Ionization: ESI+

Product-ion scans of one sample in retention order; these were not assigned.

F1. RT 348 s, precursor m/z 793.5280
[87.0545,26; 115.0717,25; 153.0873,27; 203.1529,27; 217.0861,33; 221.0767,25; 227.1239,30; 255.2064,25; 289.1734,33; 294.2230,27; 349.2067,28; 399.2285,30; 452.3083,40; 599.3677,35; 693.4774,207; 694.4753,61; 790.4413,29; 790.5035,42; 791.4009,31; 791.4557,47; 791.9891,28; 793.5300,999]

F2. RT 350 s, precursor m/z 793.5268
[128.1019,28; 133.0868,52; 163.0385,26; 163.1214,22; 175.0775,22; 199.1218,22; 214.1313,22; 227.0551,22; 293.1672,24; 301.1695,22; 369.3177,24; 389.2409,21; 451.2036,32; 567.2963,26; 693.4739,67; 693.5464,27; 694.4723,25; 789.4504,41; 790.4555,32; 790.4964,49; 791.4399,43; 793.5282,999]

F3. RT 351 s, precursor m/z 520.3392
[104.1055,211; 109.1008,30; 173.1258,31; 177.1096,40; 184.0720,519; 185.0792,40; 243.1685,35; 251.1986,33; 337.2772,31; 405.2037,31; 415.1846,48; 433.1905,53; 472.1833,48; 474.1938,32; 499.3389,33; 502.3315,58; 503.3364,36; 517.3242,96; 517.3715,82; 518.3159,31; 518.3805,78; 520.3433,999]

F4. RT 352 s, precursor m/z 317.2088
[85.0639,72; 98.0672,89; 117.0728,97; 125.1168,86; 137.1346,63; 141.0953,74; 151.0721,66; 152.0778,57; 191.1085,57; 201.0063,74; 225.0392,86; 242.1906,60; 249.1456,63; 255.2133,72; 274.2247,69; 282.1629,60; 282.2493,54; 301.2216,94; 303.1143,57; 307.1687,77; 314.1903,57; 317.2121,999]

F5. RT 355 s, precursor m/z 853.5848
[173.0995,9; 184.0721,10; 227.1272,8; 269.2213,11; 291.2212,14; 311.2431,12; 373.3152,9; 385.2647,8; 435.2283,10; 530.1263,10; 543.3707,11; 591.4929,8; 721.4708,9; 810.2133,8; 849.6390,13; 850.5515,9; 850.6187,24; 851.4265,10; 851.4710,9; 851.5103,11; 851.5861,9; 853.5847,999]

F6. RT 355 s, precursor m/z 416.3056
[79.0617,92; 99.0777,156; 108.0843,239; 117.0904,999; 123.0780,86; 137.1065,317; 146.1140,89; 149.0971,92; 149.1303,92; 156.0763,81; 157.1217,114; 166.1258,184; 175.1335,331; 193.1971,89; 229.1990,89; 234.1130,103; 239.2236,83; 259.0080,114; 291.2162,109; 374.1760,86; 414.2665,92; 414.3318,89]

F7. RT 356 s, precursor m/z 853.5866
[89.0610,6; 99.0654,6; 184.0699,8; 227.1348,6; 245.1400,11; 271.1589,6; 297.1577,9; 344.9958,6; 509.2922,6; 510.3237,6; 512.3512,6; 517.2776,6; 638.3167,6; 678.8331,6; 848.6288,6; 849.4399,6; 849.6389,10; 850.6082,9; 851.4921,8; 851.5869,12; 851.6319,7; 853.5865,999]

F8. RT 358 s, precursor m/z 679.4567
[116.0602,37; 125.0981,43; 135.1181,40; 183.1281,29; 184.0795,35; 227.1340,32; 232.1416,35; 237.1122,38; 280.1583,29; 304.1981,27; 337.2089,58; 341.2147,125; 342.2189,39; 359.2254,182; 360.2341,38; 461.3333,33; 491.2825,30; 538.3298,27; 676.4534,45; 677.3415,33; 677.4254,88; 679.4611,999]

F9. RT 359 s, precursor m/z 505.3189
[89.0607,61; 277.0074,73; 397.1713,50; 415.1844,99; 433.1948,190; 451.2059,43; 456.2059,65; 502.3132,47; 503.3565,999; 505.3182,446]

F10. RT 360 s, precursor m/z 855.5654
[851.5818,44; 851.6481,31; 853.5872,661; 855.5652,999]

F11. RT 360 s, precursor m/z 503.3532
[85.1019,23; 89.0582,50; 123.1158,22; 133.0881,64; 145.1050,24; 177.1127,21; 210.1150,25; 277.0061,22; 402.2393,26; 415.1851,137; 416.1877,30; 417.1743,22; 433.1967,200; 435.1907,23; 438.1955,28; 439.2007,21; 451.2021,83; 456.2054,113; 474.2237,22; 500.3069,24; 501.3186,57; 503.3559,999]

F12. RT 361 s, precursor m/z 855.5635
[89.0590,24; 851.5696,48; 851.6391,22; 852.5748,38; 852.6105,34; 853.5859,326; 855.5627,999]

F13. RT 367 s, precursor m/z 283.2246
[97.0988,32; 115.0762,29; 133.0985,24; 149.1337,21; 150.1372,31; 160.0719,40; 161.0624,34; 163.0264,29; 167.1086,26; 207.1179,26; 209.0788,32; 213.0764,31; 222.1565,46; 231.0875,24; 233.0605,20; 237.2234,22; 241.1069,36; 263.2227,32; 276.1119,32; 279.1632,36; 281.0860,22; 283.2253,999]

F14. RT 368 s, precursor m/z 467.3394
[85.1012,236; 87.0481,177; 99.0771,362; 101.0786,451; 103.0761,442; 117.0936,598; 130.0980,282; 137.1060,543; 157.1259,253; 159.1176,206; 161.1227,190; 175.1333,666; 176.1406,177; 215.0594,156; 227.1510,143; 227.1985,999; 233.1791,573; 269.1941,152; 431.2848,202; 464.3048,177; 465.2288,164; 465.3047,185]

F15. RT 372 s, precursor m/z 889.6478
[115.0726,72; 117.0907,877; 118.0951,86; 175.1319,999; 176.1334,196; 233.1790,493; 234.1824,108; 251.1885,77; 281.0713,77; 291.2169,259; 349.2597,299; 350.2598,82; 375.2191,77; 405.2504,77; 407.3019,242; 414.3390,89; 465.3410,141; 515.2672,196; 581.4306,77; 885.5564,106; 887.5564,151; 889.6564,566]

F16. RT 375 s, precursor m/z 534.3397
[85.1010,34; 99.1153,22; 102.0631,20; 124.0816,19; 133.0849,97; 141.1647,43; 166.0914,26; 177.1121,23; 199.1272,20; 319.2278,28; 395.2271,35; 415.2880,25; 457.3536,214; 458.3556,22; 515.3623,38; 531.3280,128; 531.3613,132; 531.8193,48; 531.8694,51; 532.3431,91; 532.8352,33; 534.3385,999]

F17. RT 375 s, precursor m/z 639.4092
[117.0886,37; 149.0952,28; 171.0679,40; 171.1090,30; 177.1099,31; 184.0711,36; 227.1298,23; 279.2303,21; 297.2428,22; 338.2485,22; 409.3093,24; 453.3337,29; 511.2940,19; 553.3061,34; 591.3581,22; 614.7381,18; 623.4249,33; 636.3309,25; 636.4042,31; 637.4163,43; 637.4589,22; 639.4093,999]

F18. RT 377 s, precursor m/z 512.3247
[85.1029,50; 89.0593,108; 117.0900,16; 124.0813,22; 133.0868,70; 144.0775,29; 177.1176,40; 199.1274,23; 221.1375,22; 276.1564,17; 289.1627,15; 315.2184,18; 369.3054,20; 417.2324,16; 435.3745,57; 501.8280,23; 509.2321,16; 509.3272,93; 509.8237,28; 510.3319,52; 510.8187,19; 512.3235,999]

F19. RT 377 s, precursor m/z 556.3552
[89.0587,50; 133.0842,39; 164.1094,22; 166.0887,37; 177.1142,84; 199.1212,21; 210.1155,19; 221.1373,58; 232.1290,21; 254.1472,26; 417.2403,17; 479.3973,18; 539.4186,19; 545.3599,30; 545.8640,21; 553.2797,31; 553.3663,78; 553.8337,47; 553.8698,42; 554.2689,20; 554.3721,51; 556.3500,999]

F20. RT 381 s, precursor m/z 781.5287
[777.5762,13; 781.5287,999]

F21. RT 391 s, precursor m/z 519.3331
[517.3721,999; 519.3350,484]

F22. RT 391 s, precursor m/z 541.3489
[85.0996,42; 89.0579,77; 133.0640,26; 133.0896,53; 141.1626,25; 177.1138,62; 213.2208,24; 221.1360,32; 267.1146,28; 283.1690,29; 301.2717,30; 329.2104,34; 371.2273,31; 523.3590,33; 525.3920,23; 538.3439,39; 538.8358,59; 538.8955,27; 539.2964,39; 539.3518,128; 539.4171,46; 541.3448,999]

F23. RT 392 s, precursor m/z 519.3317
[89.0585,80; 133.0861,61; 516.3234,43; 517.3704,999; 519.3332,713]

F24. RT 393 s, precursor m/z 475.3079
[85.1004,41; 108.0859,53; 117.0895,41; 133.0862,41; 473.3439,999; 475.3073,638]

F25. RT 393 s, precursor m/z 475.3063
[85.1033,38; 89.0589,71; 108.0854,107; 115.0746,59; 117.0938,47; 133.0812,42; 141.1635,85; 177.1104,53; 472.2962,79; 472.7981,82; 473.3451,856; 475.3058,999]

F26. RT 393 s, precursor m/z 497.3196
[85.0997,48; 89.0590,82; 133.0844,58; 141.1632,45; 166.0898,13; 167.1939,15; 177.1098,50; 184.0671,29; 188.1069,16; 219.1252,14; 221.1380,19; 232.1299,18; 279.1595,13; 343.2633,17; 353.2435,13; 494.3165,55; 494.7808,15; 494.8132,38; 495.3222,336; 497.3204,999]

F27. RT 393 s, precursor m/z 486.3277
[81.0313,293; 83.0879,166; 115.0768,353; 133.0838,311; 141.1582,229; 145.1038,208; 165.1270,229; 193.1214,572; 213.1654,203; 231.1615,185; 233.1718,171; 301.1741,169; 367.2930,192; 369.3181,177; 387.2382,200; 411.3254,511; 439.3210,862; 441.3285,216; 461.2770,224; 471.3480,171; 483.3544,248; 486.3329,999]

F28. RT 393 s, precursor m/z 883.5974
[184.0839,7; 218.1643,6; 227.1273,6; 261.0539,7; 288.1587,6; 293.2131,7; 311.1631,6; 355.1394,7; 414.2385,6; 467.3716,7; 499.3734,7; 507.3129,8; 508.3090,10; 583.3268,8; 597.8090,6; 624.4764,7; 879.5979,26; 880.5087,8; 880.6128,18; 880.6557,20; 881.6212,48; 883.5970,999]

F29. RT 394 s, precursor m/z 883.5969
[195.1029,6; 321.2428,10; 363.1900,6; 425.3496,7; 477.3368,6; 495.3249,6; 580.3986,6; 821.4935,5; 879.6434,33; 880.5974,22; 880.6340,27; 881.6211,31; 883.5966,999]

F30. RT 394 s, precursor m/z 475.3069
[85.1007,52; 108.0819,35; 117.0944,94; 133.0887,63; 141.1655,33; 177.1108,37; 191.1777,81; 209.1886,104; 247.0830,38; 249.1834,46; 472.7935,87; 473.3466,811; 475.3057,999]
